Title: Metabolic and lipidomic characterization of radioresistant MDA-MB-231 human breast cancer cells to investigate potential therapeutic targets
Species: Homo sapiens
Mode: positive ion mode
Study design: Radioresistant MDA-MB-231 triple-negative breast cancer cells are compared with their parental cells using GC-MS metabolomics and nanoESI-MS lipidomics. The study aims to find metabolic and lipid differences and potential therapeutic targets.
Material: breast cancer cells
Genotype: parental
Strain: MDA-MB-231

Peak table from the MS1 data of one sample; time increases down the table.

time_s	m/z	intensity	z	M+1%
89	687.9	2.4e4	1	65
89	796.6	2.4e4	-	-
89	704.6	2.1e4	-	-
89	812.5	2.1e4	-	-
89	772.6	2.1e4	-	-
89	986.2	2.0e4	-	-
89	685.3	1.9e4	-	-
89	918.0	1.9e4	-	-
89	896.2	2.9e4	-	-
89	1014.4	2.7e4	-	-
89	1036.0	2.4e4	-	-
89	1019.8	2.0e4	-	-
89	592.0	1.9e4	-	-
89	592.3	1.9e4	-	-
89	747.7	1.9e4	-	-
89	745.5	1.7e4	-	-
89	816.1	2.9e4	-	-
89	718.2	2.6e4	1	47
89	748.4	2.1e4	-	-
89	984.7	1.7e4	-	-
90	685.1	2.4e4	-	-
90	706.6	2.4e4	-	-
90	810.1	2.0e4	-	-
90	607.0	1.7e4	-	-
90	580.8	1.6e4	-	-
90	895.5	2.9e4	-	-
90	808.5	2.7e4	-	-
90	825.4	2.0e4	-	-
90	1041.4	1.9e4	-	-
90	1071.9	1.8e4	-	-
90	1042.0	1.7e4	-	-
90	773.5	1.7e4	-	-
90	759.6	3.4e4	-	-
90	985.3	2.7e4	-	-
90	612.9	2.2e4	-	-
90	780.5	1.8e4	-	-
90	824.7	2.2e4	-	-
90	790.9	2.2e4	-	-
90	591.0	1.8e4	-	-
90	612.4	1.7e4	-	-
90	598.0	1.6e4	-	-
90	791.4	1.6e4	-	-
90	721.7	1.7e4	-	-
90	811.2	1.7e4	-	-
90	783.5	2.5e4	-	-
90	746.2	2.3e4	-	-
90	614.9	1.8e4	-	-
90	704.5	1.8e4	-	-
90	597.1	1.7e4	-	-
90	641.0	1.6e4	-	-
90	1009.2	3.4e4	-	-
90	576.8	3.0e4	-	-
90	784.2	2.9e4	-	-
90	504.6	2.4e4	-	-
90	565.2	1.7e4	-	-
90	826.5	1.7e4	1	70
90	895.2	3.5e4	-	-
90	820.3	3.4e4	-	-
90	585.3	2.5e4	-	-
90	812.1	2.3e4	-	-
90	795.5	1.9e4	-	-
90	677.0	1.6e4	-	-
91	718.5	3.1e4	1	61
91	797.3	2.3e4	-	-
91	797.9	2.2e4	-	-
91	1034.1	2.0e4	-	-
91	593.8	2.0e4	-	-
91	821.9	1.9e4	-	-
91	813.4	1.9e4	-	-
91	777.2	1.9e4	-	-
91	614.9	1.8e4	-	-
91	537.3	1.7e4	-	-
91	921.1	1.7e4	-	-
91	773.3	1.6e4	1	76
91	774.9	2.4e4	-	-
91	794.4	2.2e4	-	-
91	1042.4	1.8e4	-	-
91	611.2	3.0e4	-	-
91	831.9	2.0e4	-	-
91	607.6	1.9e4	-	-
91	680.1	1.9e4	-	-
91	600.7	1.7e4	-	-
91	586.1	1.6e4	-	-
91	1168.4	2.2e4	-	-
91	798.9	2.0e4	-	-
91	776.3	1.9e4	1	74
91	685.0	1.9e4	-	-
91	617.2	1.8e4	-	-
91	756.6	1.7e4	-	-
91	681.2	1.6e4	-	-
91	799.8	2.6e4	-	-
91	833.2	2.0e4	-	-
91	1054.3	1.8e4	-	-
91	812.7	1.7e4	-	-
91	744.5	1.9e4	-	-
91	730.6	1.9e4	-	-
91	1039.2	1.8e4	-	-
91	706.6	2.7e4	-	-
91	562.7	2.5e4	-	-
91	809.6	2.2e4	-	-
91	626.9	2.2e4	-	-
91	1043.4	2.1e4	-	-
91	769.6	1.8e4	-	-
91	599.8	1.6e4	-	-
92	762.7	3.3e4	-	-
92	718.5	2.8e4	-	-
92	800.1	2.7e4	-	-
92	684.2	2.3e4	-	-
92	796.9	1.9e4	-	-
92	627.6	1.7e4	-	-
92	828.0	1.7e4	-	-
92	610.4	3.4e4	-	-
92	1037.5	2.7e4	-	-
92	800.2	2.3e4	-	-
92	1041.1	2.0e4	-	-
92	575.9	1.8e4	-	-
92	1033.2	1.7e4	-	-
92	770.6	1.6e4	-	-
92	1008.9	3.0e4	-	-
92	577.8	2.4e4	-	-
92	1072.4	2.1e4	1	51
92	820.8	2.9e4	-	-
92	1035.4	2.2e4	-	-
92	796.1	2.1e4	-	-
92	707.7	2.0e4	-	-
92	945.0	1.8e4	-	-
92	736.6	1.7e4	-	-
92	508.7	2.6e4	-	-
92	835.3	2.5e4	-	-
92	533.3	1.7e4	-	-
92	579.3	2.8e4	-	-
92	830.9	1.7e4	-	-
92	611.6	1.7e4	-	-
92	747.8	1.6e4	-	-
92	719.8	1.6e4	-	-
92	1013.7	3.5e4	-	-
92	594.0	2.3e4	-	-
92	811.6	1.9e4	-	-
92	1171.5	1.9e4	-	-
92	744.5	1.8e4	-	-
92	754.4	1.8e4	-	-
92	792.1	1.6e4	-	-
92	594.6	3.5e4	-	-
92	577.1	2.9e4	-	-
92	1168.3	2.6e4	-	-
92	531.9	2.6e4	-	-
92	805.5	2.3e4	1	72
92	792.7	2.1e4	-	-
92	814.4	1.7e4	-	-
92	921.2	1.7e4	-	-
92	1015.4	1.7e4	-	-
92	824.6	1.6e4	-	-
93	684.1	2.7e4	-	-
93	1038.4	2.0e4	-	-
93	834.2	2.0e4	-	-
93	1056.4	1.7e4	-	-
93	790.2	2.6e4	1	59
93	687.8	2.5e4	-	-
93	609.3	2.3e4	-	-
93	747.5	2.1e4	-	-
93	508.7	2.0e4	-	-
93	807.5	1.9e4	-	-
93	532.3	2.7e4	-	-
93	704.6	2.6e4	-	-
93	585.1	2.4e4	-	-
93	810.1	2.1e4	-	-
93	480.8	1.7e4	-	-
93	783.7	2.6e4	-	-
93	1014.4	2.5e4	-	-
93	703.0	1.9e4	-	-
93	608.2	1.9e4	-	-
93	685.8	1.8e4	-	-
93	480.6	1.8e4	-	-
93	1072.0	1.7e4	-	-
93	733.5	3.4e4	-	-
93	768.5	3.2e4	-	-
93	671.4	2.2e4	-	-
93	806.6	2.0e4	1	82
93	719.5	1.8e4	-	-
93	792.8	1.8e4	-	-
93	1170.6	1.7e4	-	-
93	835.5	1.7e4	-	-
93	1041.0	1.7e4	-	-
93	762.7	2.7e4	-	-
93	1036.1	2.3e4	-	-
93	721.4	2.2e4	-	-
93	794.5	2.1e4	-	-
93	680.0	1.7e4	-	-
93	823.8	1.7e4	-	-
93	820.5	3.2e4	-	-
93	608.9	3.1e4	-	-
93	814.8	3.0e4	-	-
93	986.3	2.2e4	1	86
93	705.3	1.8e4	-	-
93	744.4	1.7e4	-	-
93	688.8	1.6e4	-	-
93	1040.7	1.6e4	-	-
93	616.9	1.6e4	-	-
94	592.9	3.1e4	-	-
94	733.1	2.9e4	-	-
